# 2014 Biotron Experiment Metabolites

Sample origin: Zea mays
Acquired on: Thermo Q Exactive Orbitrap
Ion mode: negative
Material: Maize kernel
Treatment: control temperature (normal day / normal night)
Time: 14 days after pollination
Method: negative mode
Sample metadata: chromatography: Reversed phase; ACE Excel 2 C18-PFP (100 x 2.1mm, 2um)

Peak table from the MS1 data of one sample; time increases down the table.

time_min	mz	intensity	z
11.92	325.202	5.8e4	1
11.92	313.165	4.3e4	-
11.92	360.275	5.1e4	1
11.92	129.019	4.7e4	-
11.93	331.042	7.0e4	-
11.93	90.994	4.8e4	-
11.94	287.223	4.6e4	-
11.95	187.134	1.1e5	1
11.99	285.207	1.0e5	1
11.99	331.248	6.1e4	1
12.00	142.982	5.2e4	-
12.01	93.007	9.8e4	-
12.02	75.008	1.0e5	-
12.02	91.013	4.9e4	-
12.04	92.007	2.1e5	-
12.04	593.272	1.4e5	1
12.05	112.953	5.8e4	-
12.07	296.997	4.2e4	-
12.07	285.117	9.1e4	1
12.09	360.275	3.4e5	1
12.11	201.149	6.4e4	-
12.12	257.175	7.7e4	-
12.12	473.182	7.5e4	1
12.13	287.222	6.4e4	1
12.14	113.017	5.8e4	-
12.18	112.954	5.8e4	-
12.18	279.160	5.5e4	-
12.19	593.272	1.4e5	1
12.20	177.092	9.1e4	1
12.20	142.982	5.6e4	-
12.21	429.150	2.1e5	1
12.21	96.960	1.8e5	-
12.21	221.154	7.4e4	1
12.21	236.105	8.5e4	1
12.22	116.928	3.8e5	-
12.22	140.986	1.2e5	-
12.22	497.139	5.7e4	-
12.23	92.007	2.1e5	-
12.24	112.953	5.8e4	-
12.24	98.024	5.3e4	-
12.25	360.275	2.0e5	1
12.25	251.132	1.4e5	-
12.26	285.207	1.4e5	1
12.28	309.171	4.5e5	1
12.28	444.972	3.6e5	1
12.28	377.157	9.5e4	1
12.28	380.976	8.2e4	-
12.30	207.139	7.6e4	-
12.30	96.960	1.9e5	-
12.31	140.986	1.2e5	-
12.31	533.349	2.3e5	1
12.31	112.972	7.9e4	-
12.32	113.017	5.7e4	-
12.35	113.017	5.8e4	-
12.36	384.935	3.0e5	-
12.36	96.960	1.8e5	-
12.37	287.223	1.7e5	1
12.37	142.982	5.4e4	-
12.38	313.239	3.0e5	1
12.39	381.226	5.6e4	1
12.39	142.982	5.7e4	-
12.39	789.353	4.8e4	1
12.40	721.365	2.6e5	1
12.41	93.007	9.7e4	-
12.41	323.150	5.9e4	1
12.41	113.018	5.5e4	-
12.43	663.275	4.5e5	1
12.43	731.265	1.4e5	1
12.43	799.250	4.9e4	1
12.43	112.953	6.0e4	-
12.44	475.028	2.5e5	1
12.44	412.966	2.4e5	1
12.44	140.986	1.3e5	-
12.44	368.977	1.1e5	-
12.44	343.212	9.1e4	1
12.44	397.012	8.2e4	1
12.44	435.297	7.6e4	-
12.46	75.008	1.0e5	-
12.48	140.986	1.2e5	-
12.49	92.007	2.0e5	-
12.49	112.972	1.0e5	-
12.49	185.118	5.7e4	-
12.49	90.994	5.2e4	-
12.49	129.019	5.1e4	-
12.50	285.207	1.5e5	1
12.51	520.909	6.1e4	-
12.51	287.223	1.7e5	1
12.51	281.062	6.8e4	-
12.52	101.024	1.8e5	-
12.53	92.007	1.9e5	-
12.53	75.008	8.8e4	-
12.54	474.262	7.5e4	1
12.54	142.982	6.1e4	-
12.55	112.971	5.4e4	-
12.56	92.007	2.0e5	-
12.56	358.260	5.3e4	-
12.56	90.994	4.7e4	-
12.56	505.257	1.4e5	1
12.57	721.365	2.6e5	1
12.57	789.352	5.0e4	1
12.59	663.275	3.9e5	1
12.59	731.265	1.2e5	1
12.59	93.007	9.8e4	-
12.60	799.250	4.7e4	1
12.60	391.271	4.2e4	1
12.60	271.191	7.4e4	-
12.60	377.158	5.6e4	1
12.61	309.171	3.6e5	1
12.62	327.218	1.1e5	1
12.62	75.008	9.6e4	-
12.63	307.158	4.5e4	-
12.63	201.149	4.3e4	-
12.64	420.250	9.4e4	1
12.65	249.149	5.6e4	1
12.66	476.278	5.9e4	1
12.67	679.405	8.2e4	1
12.67	113.017	6.0e4	-
12.68	295.159	6.1e4	-
12.69	191.108	4.1e5	1
12.69	474.262	2.2e5	1
12.69	285.207	1.5e5	1
12.70	140.986	1.4e5	-
12.70	415.317	4.5e4	-
12.70	520.267	1.7e5	1
12.70	542.250	6.8e4	1
12.72	307.116	1.2e5	-
12.72	571.288	6.6e4	1
12.72	112.954	5.5e4	-
12.72	195.139	4.2e4	-
12.72	142.982	6.6e4	-
12.73	101.024	1.9e5	-
12.73	92.007	2.0e5	-
12.74	579.283	4.5e4	1
12.75	113.018	5.4e4	-
12.76	215.165	7.2e4	-
12.78	96.960	1.7e5	-
12.78	311.186	3.4e5	1
12.78	132.868	1.7e5	-
12.79	323.106	4.3e4	-
12.79	469.110	8.8e4	1
12.80	401.122	2.7e5	-
12.80	113.017	5.4e4	-
12.80	365.140	4.4e4	-
12.82	859.357	4.7e4	1
12.83	791.368	1.8e5	1
12.83	112.953	5.9e4	-
12.83	638.329	5.6e4	1
12.84	562.315	4.2e5	1
12.84	98.955	7.6e4	-
12.84	630.302	7.7e4	1
12.84	271.192	5.9e4	1
12.84	388.307	4.8e4	-
12.85	75.008	8.6e4	-
12.86	96.960	1.7e5	-
12.86	542.250	4.8e4	-
12.86	520.267	2.3e5	1
12.86	429.150	1.9e5	1
12.86	337.119	8.4e4	1
12.86	505.151	6.9e4	-
12.86	339.185	4.4e4	-
12.87	459.202	4.1e5	1
12.87	449.174	1.3e5	1
12.87	287.223	1.2e5	1
12.87	497.139	5.5e4	-
12.89	89.024	3.4e5	-
12.89	383.241	3.0e5	1
12.89	112.982	1.4e5	-
12.89	317.951	5.7e4	-
12.90	451.229	8.4e4	1
12.91	311.223	2.9e5	1
12.91	285.207	1.4e5	-
12.91	112.972	7.2e4	-
12.91	639.275	5.6e4	1
12.91	379.209	5.4e4	1
12.92	571.287	3.4e5	1
12.92	358.260	7.9e4	1
12.92	430.973	7.6e4	-
12.93	494.969	4.1e5	1
12.93	417.285	9.1e4	1
12.93	597.306	8.0e4	1
12.93	362.291	8.0e4	-
12.93	113.016	4.8e4	-
12.96	96.960	1.7e5	-
12.96	140.986	1.4e5	-
12.97	214.051	7.2e4	1
12.97	91.013	4.6e4	-
12.97	297.153	3.5e5	1
12.98	281.062	2.3e5	1
12.98	365.140	4.7e4	-
12.99	680.242	6.3e4	1
13.00	612.253	1.6e5	1
13.00	262.074	6.4e4	-
13.00	75.008	8.8e4	-
13.01	791.368	1.5e5	1
13.01	249.149	8.0e4	1
13.01	538.314	7.1e4	1
13.01	859.357	4.6e4	1
13.02	113.017	5.5e4	-
13.02	129.019	5.0e4	-
13.03	277.144	1.2e5	1
13.04	417.286	2.1e5	1
13.04	112.973	7.9e4	-
13.05	575.261	3.0e5	1
13.05	643.249	8.5e4	1
13.05	140.986	1.5e5	-
13.06	383.241	2.7e5	1
13.06	431.221	1.1e5	-
13.06	91.013	4.7e4	-
13.07	451.229	9.7e4	1
13.07	263.165	8.7e4	1
13.09	132.868	1.7e5	-
13.09	295.155	1.4e5	1
13.11	92.007	2.0e5	-
13.11	112.953	5.4e4	-
13.11	597.305	7.2e4	1
13.12	321.174	5.7e4	1
13.13	279.164	5.3e4	-
13.14	113.017	5.5e4	-
13.15	612.253	4.6e5	1
13.15	559.311	3.0e5	1
13.15	680.241	1.7e5	1
13.15	534.238	7.2e4	1
13.15	748.229	6.4e4	1
13.15	627.300	4.5e4	1
13.15	975.548	4.2e4	1
13.16	953.565	8.2e4	1
13.20	113.017	5.7e4	-
13.20	140.986	1.3e5	-
13.21	314.242	4.5e4	-
13.23	377.161	2.5e5	1
13.23	445.149	6.4e4	1
13.24	361.164	9.1e4	1
13.24	294.179	8.9e4	-
13.25	92.007	1.9e5	-
13.25	127.015	8.2e4	-
13.25	132.868	1.8e5	-
13.26	821.543	1.6e5	-
13.28	140.986	1.4e5	-
13.28	96.969	4.4e5	-
13.28	266.103	1.6e5	1
13.30	140.986	1.4e5	-
13.31	559.311	3.4e5	1
13.31	75.008	8.0e4	-
13.31	371.244	5.0e4	1
13.31	627.300	4.4e4	1
13.32	295.227	9.0e4	-
13.32	112.953	5.3e4	-
13.33	140.986	1.4e5	-
13.34	836.279	7.1e4	-
13.34	162.049	5.7e4	-
13.34	504.306	6.7e4	-
13.34	769.295	6.4e4	-
13.34	616.302	5.7e4	1
13.34	796.513	4.7e4	-
13.35	279.163	2.2e5	1
13.35	277.181	9.5e4	1
13.35	556.299	7.0e4	1
13.36	768.294	1.8e5	-
13.36	622.289	8.2e4	-
13.36	554.301	2.1e5	1
13.38	504.310	6.5e4	1
13.38	520.265	4.7e4	1
13.38	452.278	2.9e5	1
13.38	313.239	2.5e5	1
13.38	421.188	1.3e5	1
13.39	308.075	7.1e4	-
13.39	381.226	5.8e4	-
13.39	725.397	5.4e4	1
13.39	389.172	4.9e4	1
13.39	262.069	4.8e4	-
13.40	93.007	9.8e4	-
13.40	112.955	4.4e4	-
13.42	699.382	1.0e5	-
13.42	140.986	1.5e5	-
13.42	75.008	8.1e4	-
13.42	271.227	7.7e4	1
13.44	132.868	1.7e5	-
13.45	285.207	3.8e5	1
13.46	517.353	4.9e4	1
13.47	465.214	7.3e4	1
13.48	421.226	9.9e4	1
13.49	75.008	9.5e4	-
13.50	441.253	2.5e5	1
13.52	300.124	5.7e4	-
13.53	485.278	1.7e5	1
13.53	312.171	1.5e5	-
13.53	822.545	9.2e4	-
13.54	379.155	9.0e4	1
13.54	529.304	6.0e4	1
13.56	140.986	1.8e5	-
13.57	363.090	9.7e4	1
13.58	588.253	2.0e5	1
13.58	544.967	1.9e5	1
13.58	656.239	6.2e4	1
13.58	478.294	5.0e4	1
13.60	725.397	6.1e4	1
13.61	269.212	8.3e4	1
13.62	551.260	3.1e5	1
13.62	283.191	4.6e4	-
13.63	619.248	8.5e4	-
13.63	416.338	4.2e4	1
13.64	295.227	1.6e5	1
13.64	309.207	1.5e5	1
13.65	413.120	4.2e4	-
13.65	345.132	1.5e5	1
13.68	542.337	4.5e4	-
13.68	629.316	9.0e4	1
13.68	529.301	8.3e4	1
13.69	327.197	1.0e5	1
13.69	501.224	2.5e5	1
13.69	569.211	8.3e4	1
13.70	247.133	7.4e4	1
13.72	112.972	1.1e5	-
13.72	90.994	5.3e4	-
13.72	91.013	4.3e4	-
13.73	75.008	8.0e4	-
13.75	259.035	8.6e4	1
13.76	478.294	1.7e5	1
13.76	140.986	1.5e5	-
13.76	323.190	1.1e5	1
13.77	256.098	5.5e4	1
13.79	113.017	5.2e4	-
13.80	144.977	5.3e4	-
13.80	112.954	5.2e4	-
13.81	313.239	3.9e5	1
13.81	142.982	1.0e5	-
13.81	381.226	6.5e4	1
13.82	113.018	4.4e4	-
13.84	509.289	1.1e5	1
13.84	744.294	1.0e5	1
13.84	530.301	1.0e5	1
13.84	629.316	7.4e4	-
13.85	676.304	2.9e5	1
13.85	598.289	4.6e4	-
13.88	297.243	4.0e5	1
13.88	365.230	6.3e4	1
13.88	445.236	6.4e4	-
13.88	399.007	5.5e4	-
13.89	477.024	1.6e5	1
13.89	363.031	1.1e5	1
13.89	271.228	4.6e4	-
13.89	361.167	4.0e5	1
13.89	222.077	7.6e4	1
13.89	208.054	6.3e4	-
13.89	285.207	4.6e4	-
13.90	75.008	7.6e4	-
13.90	112.972	7.1e4	-
13.90	101.024	2.1e5	-
13.90	429.154	1.0e5	1
13.92	96.960	1.2e5	-
13.92	393.172	1.0e5	1
13.92	112.954	5.2e4	-
13.93	367.215	6.5e4	1
13.93	485.179	4.5e4	-
13.94	267.196	5.7e4	-
13.96	92.007	1.9e5	-
13.96	96.960	1.3e5	-
13.97	309.207	1.6e5	1
13.99	411.243	4.2e4	-
14.00	339.254	4.6e4	-
14.01	243.196	1.3e5	1
14.02	311.223	3.2e5	1
14.02	379.209	5.9e4	1
14.02	112.953	5.4e4	-
14.04	165.040	8.7e4	-
14.04	373.070	4.6e4	-
14.04	233.154	1.8e5	1
14.04	634.332	1.1e5	1
14.05	142.982	1.2e5	-
14.07	225.149	7.3e4	-
14.07	271.227	4.9e4	-
14.08	267.160	1.6e5	1
14.09	257.131	1.1e5	1
14.09	129.019	5.2e4	-
14.10	112.955	5.2e4	-
14.11	349.205	6.0e4	-
14.11	140.986	1.9e5	-
14.11	112.972	7.7e4	-
14.14	113.017	5.2e4	-
14.17	267.196	1.6e5	1
14.17	142.982	1.2e5	-
14.18	140.986	1.7e5	-
14.20	487.291	5.2e4	1
14.20	112.954	5.0e4	-
14.22	594.964	1.1e5	-
14.24	140.986	1.7e5	-
14.24	307.195	8.1e4	-
14.26	293.212	1.3e5	-
14.26	120.996	4.3e4	-
14.27	361.206	5.6e4	1
14.27	112.954	5.4e4	-
14.30	405.192	9.9e4	1
14.30	461.083	9.7e4	-
14.30	271.227	9.0e4	1
14.30	113.018	5.1e4	-
14.31	112.972	6.8e4	-
14.31	463.080	4.5e4	1
14.31	348.061	4.3e4	-
14.32	92.007	1.7e5	-
14.32	407.187	7.8e4	-
